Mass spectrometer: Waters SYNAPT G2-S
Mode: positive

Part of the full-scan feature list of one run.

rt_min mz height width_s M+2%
13.79 307.860 8.6e2 28 -
13.79 191.934 8.5e2 20 -
13.79 234.865 4.1e2 16 -
13.79 139.964 3.8e2 47 -
13.79 246.894 3.8e2 23 -
13.79 290.858 3.8e2 44 -
13.79 193.948 2.8e2 52 -
13.79 185.893 2.8e2 39 -
13.79 173.931 2.1e2 67 -
13.79 174.938 1.9e2 24 -
13.79 233.879 1.7e2 60 -
13.79 125.973 1.5e2 32 -
13.85 191.941 1.6e3 47 -
13.85 275.888 8.7e2 36 -
13.85 101.941 8.3e2 48 -
13.85 269.910 7.5e2 39 -
13.85 188.939 6.8e2 40 -
13.85 145.930 6.3e2 52 -
13.85 149.907 5.9e2 23 -
13.85 193.930 5.1e2 40 -
13.85 218.868 3.7e2 28 -
13.85 172.862 2.9e2 36 -
13.85 295.837 2.3e2 20 -
13.85 156.968 2.1e2 44 -
13.85 157.897 1.7e2 28 -
13.93 172.977 1.3e3 40 -
13.93 201.887 1.1e3 47 -
13.93 124.957 9.4e2 48 -
13.93 193.917 7.2e2 39 -
13.93 171.152 6.7e2 24 -
13.93 411.758 4.3e2 24 -
13.93 303.882 4.3e2 39 -
13.93 219.931 3.8e2 36 -
13.93 261.908 2.8e2 28 -
13.93 396.794 2.7e2 36 -
13.93 115.940 2.4e2 52 -
13.93 425.784 2.3e2 28 -
13.93 135.945 1.8e2 59 -
13.98 392.815 4.8e2 28 -
13.98 166.961 3.2e2 31 -
13.98 232.987 2.7e2 28 -
13.98 149.927 2.6e2 20 -
13.98 153.913 2.2e2 39 -
13.98 149.962 1.5e2 28 -
14.04 197.909 6.0e2 23 -
14.04 222.959 5.3e2 52 -
14.04 192.933 4.5e2 47 -
14.04 169.910 4.1e2 52 -
14.04 270.907 3.7e2 71 -
14.04 321.887 3.6e2 51 -
14.04 166.935 3.4e2 16 -
14.04 159.969 2.5e2 23 -
14.04 125.071 1.8e2 31 -
14.04 116.928 1.6e2 36 -
14.12 201.956 5.5e2 44 -
14.12 392.810 4.7e2 34 -
14.12 227.884 4.6e2 44 -
14.12 197.898 3.5e2 20 -
14.12 234.943 2.4e2 47 -
14.12 227.939 2.3e2 20 -
14.12 325.860 1.7e2 28 -
14.12 246.898 1.6e2 42 -
14.12 274.891 1.3e2 36 -
14.17 251.906 3.0e2 50 -
14.17 177.127 2.1e2 20 -
14.17 289.915 1.2e2 34 -
14.25 221.912 2.0e2 42 -
14.25 313.884 1.8e2 23 -
14.25 327.909 1.8e2 44 -
14.25 216.942 1.3e2 19 -
14.25 248.902 1.1e2 24 -
14.31 273.886 3.0e2 19 -
14.31 317.855 2.4e2 36 -
14.31 103.009 2.0e2 36 -
14.39 213.925 4.0e2 28 -
14.39 270.890 1.9e2 47 -
14.39 160.099 1.6e2 24 -
14.39 407.822 1.2e2 24 -
14.44 197.911 7.1e2 19 -
14.44 248.962 2.5e2 40 -
14.44 153.919 1.7e2 55 -
14.44 128.971 1.1e2 28 -
14.50 211.928 1.9e2 24 -
14.50 369.834 1.7e2 28 -
14.58 339.833 1.6e2 36 -
14.63 194.954 2.8e2 58 -
14.71 273.890 5.0e2 31 -
